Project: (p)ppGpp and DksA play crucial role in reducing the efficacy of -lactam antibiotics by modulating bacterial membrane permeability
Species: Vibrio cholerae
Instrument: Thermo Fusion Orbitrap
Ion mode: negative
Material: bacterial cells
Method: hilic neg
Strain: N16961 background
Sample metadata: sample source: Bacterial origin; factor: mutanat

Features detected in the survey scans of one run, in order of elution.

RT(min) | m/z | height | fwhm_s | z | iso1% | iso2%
21.87 | 164.0208 | 5.1e3 | 20 | - | - | -
21.90 | 354.8202 | 7.3e3 | 83 | - | - | -
21.90 | 486.6407 | 5.2e3 | 55 | - | - | -
21.93 | 256.8431 | 8.0e3 | 78 | - | - | -
21.93 | 151.0610 | 5.6e3 | 87 | - | - | -
21.93 | 470.6667 | 5.4e3 | 101 | - | - | -
21.99 | 128.9594 | 4.6e4 | 44 | - | - | -
21.99 | 344.9313 | 4.9e3 | 16 | - | - | -
21.99 | 370.9913 | 4.6e3 | 9 | - | - | -
22.02 | 169.8770 | 6.5e3 | 14 | - | - | -
22.02 | 738.3885 | 5.5e3 | 12 | - | - | -
22.02 | 118.9181 | 4.8e3 | 32 | - | - | -
22.05 | 201.8021 | 9.5e3 | 67 | - | - | -
22.05 | 756.3582 | 6.0e3 | 18 | - | - | -
22.05 | 206.8790 | 5.4e3 | 28 | - | - | -
22.05 | 306.8534 | 5.1e3 | 67 | - | - | -
22.11 | 137.0243 | 5.3e3 | 99 | - | - | -
22.11 | 176.8433 | 4.4e3 | 46 | - | - | -
22.14 | 412.6215 | 5.5e3 | 32 | - | - | -
22.14 | 466.5918 | 4.5e3 | 14 | - | - | -
22.17 | 810.3251 | 5.4e3 | 18 | - | - | -
22.17 | 572.5812 | 4.6e3 | 11 | - | - | -
22.20 | 199.8050 | 4.4e4 | 71 | - | - | -
22.20 | 622.4692 | 6.3e3 | 67 | - | - | -
22.20 | 202.9604 | 5.6e3 | 51 | - | - | -
22.20 | 674.4390 | 5.5e3 | 57 | - | - | -
22.20 | 219.1755 | 5.3e3 | 27 | - | - | -
22.20 | 302.7462 | 4.9e3 | 39 | - | - | -
22.23 | 507.5813 | 6.1e3 | 51 | - | - | -
22.26 | 285.2712 | 5.6e3 | 23 | - | - | -
22.26 | 450.6172 | 5.4e3 | 20 | - | - | -
22.26 | 266.8720 | 4.5e3 | 18 | - | - | -
22.32 | 768.3375 | 5.0e3 | 27 | - | - | -
22.32 | 258.8587 | 4.7e3 | 14 | - | - | -
22.32 | 178.8427 | 4.5e3 | 32 | - | - | -
22.35 | 169.8769 | 6.9e3 | 21 | - | - | -
22.35 | 598.4812 | 6.4e3 | 69 | - | - | -
22.35 | 360.8228 | 4.6e3 | 12 | - | - | -
22.37 | 459.0427 | 4.7e3 | 12 | - | - | -
22.40 | 646.4424 | 5.2e3 | 11 | - | - | -
